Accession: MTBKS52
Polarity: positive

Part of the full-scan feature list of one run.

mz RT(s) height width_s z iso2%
608.607 1036 2.3e2 8 - -
607.600 1036 1.1e2 6 - -
538.534 1036 1.6e2 25 - -
582.600 1037 1.7e2 5 - -
590.556 1037 1.4e2 3 - -
624.640 1037 1.3e2 6 - -
526.538 1037 1.2e2 11 - -
1154.277 1037 1.0e2 6 - -
144.986 1038 1.2e2 12 - -
430.920 1038 2.0e2 11 - -
576.542 1038 1.8e2 3 - -
550.535 1038 1.7e2 3 - -
602.573 1038 1.3e2 7 - -
399.313 1038 1.1e2 4 - -
597.610 1038 1.0e2 3 - -
421.333 1039 2.9e2 12 - -
608.616 1039 2.3e2 10 - -
623.631 1039 9.9e1 11 - -
568.582 1039 1.6e2 9 - -
1152.275 1039 1.4e2 9 - -
526.529 1040 1.4e2 6 - -
634.888 1040 1.0e2 5 - -
620.611 1041 2.2e2 31 - -
1153.277 1041 1.8e2 9 - -
510.501 1041 1.1e2 2 - -
620.621 1041 2.3e2 8 - -
606.601 1041 2.3e2 7 - -
632.612 1041 1.8e2 13 - -
144.988 1041 1.1e2 4 - -
674.650 1041 1.1e2 6 - -
566.896 1042 1.3e2 7 - -
579.559 1042 1.0e2 2 - -
592.588 1042 2.2e2 4 - -
604.585 1042 1.7e2 4 - -
581.575 1042 9.4e1 4 - -
226.954 1043 2.7e2 23 - -
634.628 1043 2.0e2 4 - -
548.519 1043 1.4e2 9 - -
540.556 1043 1.4e2 4 - -
1151.296 1043 1.4e2 9 - -
